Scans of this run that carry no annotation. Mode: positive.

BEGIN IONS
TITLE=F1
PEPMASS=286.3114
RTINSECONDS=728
111.0837 15
123.9274 15
133.0512 14
135.0858 14
146.0614 24
147.0659 34
175.0641 100
176.0656 24
186.0559 63
187.0586 17
188.0697 34
189.0738 19
199.0975 15
200.0759 17
200.1338 14
203.0902 15
244.1544 14
256.1219 16
END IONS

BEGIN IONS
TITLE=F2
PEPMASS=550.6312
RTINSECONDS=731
121.0635 2
136.0073 2
158.9699 2
240.2699 2
256.2596 5
260.1642 2
264.2694 14
265.2731 5
268.2984 3
282.2826 8
282.3115 2
298.3515 4
415.2249 3
492.5541 8
493.5591 7
494.5709 2
510.5662 3
550.6323 100
END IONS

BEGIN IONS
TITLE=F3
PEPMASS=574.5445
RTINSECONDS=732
151.1014 11
151.1503 12
165.1912 11
171.8978 11
175.0946 11
220.9996 12
255.2345 100
256.2394 33
263.2079 11
269.2272 20
283.2655 38
291.1597 12
291.2343 12
307.1868 11
361.0211 11
514.3176 11
571.4684 12
572.5917 23
END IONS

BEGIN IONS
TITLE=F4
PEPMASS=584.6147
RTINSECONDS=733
111.1174 42
130.0874 39
157.0096 46
161.1033 38
238.7312 35
270.3138 58
271.3321 41
285.2638 36
315.0113 35
316.2119 42
381.3886 33
455.4993 48
522.6062 55
570.5424 38
581.4949 45
582.5876 73
582.6307 35
584.6084 100
END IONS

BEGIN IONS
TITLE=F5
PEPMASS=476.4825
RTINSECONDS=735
77.8895 15
124.0953 16
148.9823 13
165.0498 11
166.0985 14
207.0959 12
217.9212 14
287.1527 13
301.1979 14
341.1767 11
343.1578 12
383.2334 13
385.0723 16
431.3633 12
461.3606 12
473.3019 14
474.3418 12
476.4785 100
END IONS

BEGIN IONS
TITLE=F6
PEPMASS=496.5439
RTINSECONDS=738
161.0316 5
177.0951 6
226.2511 7
242.2866 6
243.2812 5
252.1817 6
254.2858 19
268.3014 7
270.3121 8
282.3132 11
309.1976 5
454.4991 7
455.5018 7
478.5344 9
479.5377 9
494.2057 9
494.5649 100
496.5457 85
END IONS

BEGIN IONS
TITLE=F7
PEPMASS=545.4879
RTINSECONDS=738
117.0910 19
123.0895 16
135.0042 13
148.9794 14
158.9599 13
166.0954 15
234.1420 14
242.1138 14
425.4008 15
468.1813 14
487.1081 13
501.2077 16
509.2767 13
542.5842 26
543.4127 14
543.4802 13
543.5626 26
545.4839 100
END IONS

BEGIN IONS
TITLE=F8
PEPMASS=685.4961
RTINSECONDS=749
124.0865 13
133.0877 14
151.0859 12
203.0374 14
259.1908 12
286.3080 12
301.1980 15
306.2904 12
327.2245 12
347.2469 13
386.2786 12
454.5082 14
483.1912 12
547.4614 13
561.1204 14
617.5103 100
618.5158 42
619.5185 16
END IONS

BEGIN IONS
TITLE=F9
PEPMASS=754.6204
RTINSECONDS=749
135.0462 8
158.9663 16
161.0610 7
163.0767 8
181.0520 12
209.0800 18
236.0721 7
253.0102 7
253.0703 100
254.0693 9
271.0794 30
285.3133 8
455.5173 7
617.5097 37
618.5167 17
751.4068 11
752.6411 7
752.7918 9
END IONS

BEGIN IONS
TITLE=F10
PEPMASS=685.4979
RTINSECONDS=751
124.0884 14
141.1046 11
206.1934 8
264.2715 8
300.1913 11
311.3061 8
395.4030 8
405.3461 8
410.2955 8
458.3979 9
523.6199 9
577.5347 9
617.5096 100
617.5900 10
618.5228 40
639.5785 8
683.5668 10
683.6398 8
END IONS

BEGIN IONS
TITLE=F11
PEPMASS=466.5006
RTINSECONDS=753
102.0931 10
111.1193 17
126.1032 10
131.1595 12
163.1557 13
166.0809 11
189.0465 11
213.1823 11
217.1183 11
242.2499 18
242.2790 11
296.3354 10
301.1364 11
413.2571 10
417.4743 11
456.0104 11
464.5392 10
466.5003 100
END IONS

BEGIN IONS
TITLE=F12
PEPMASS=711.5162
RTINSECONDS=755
94.0690 11
164.0053 12
175.1413 10
178.9977 10
211.1065 10
218.0889 10
236.0206 11
375.9921 10
401.2754 12
455.5022 12
524.6088 12
643.3105 10
643.5265 100
644.5270 39
645.5441 19
708.6410 12
708.6939 15
709.6514 26
END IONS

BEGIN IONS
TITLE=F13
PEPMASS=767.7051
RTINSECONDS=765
149.1158 4
174.0563 4
233.0704 4
258.1482 11
260.1642 100
261.1648 20
262.1745 5
284.9542 4
327.2058 4
443.3227 4
504.3026 4
508.5442 5
509.5327 4
510.5595 6
511.5736 4
518.4253 4
627.5961 4
628.5283 5
END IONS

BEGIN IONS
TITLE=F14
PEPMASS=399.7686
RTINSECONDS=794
108.0893 15
179.0427 20
184.0728 100
190.9669 15
234.0365 15
242.0776 17
266.2758 16
301.1559 20
321.2064 35
331.2164 24
337.2048 39
338.2242 15
339.2181 91
340.2281 15
357.2317 50
372.9605 16
378.7795 21
387.7603 24
END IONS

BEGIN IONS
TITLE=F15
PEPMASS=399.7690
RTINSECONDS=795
109.1001 18
119.0895 14
125.0012 21
171.9699 15
184.0731 42
211.9185 16
264.2672 18
319.1919 23
321.2108 46
331.2175 18
335.7246 15
337.2100 32
338.2046 15
339.2198 100
341.2320 15
357.0044 14
357.2298 27
371.2703 24
END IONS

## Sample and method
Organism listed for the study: Pseudomonas aeruginosa group
Mass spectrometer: maXis
Health: cystic fibrosis
Material: sputum culture in artificial CF medium
Setting: pH 7.5
Project: WinCF pH Experiments
Accession: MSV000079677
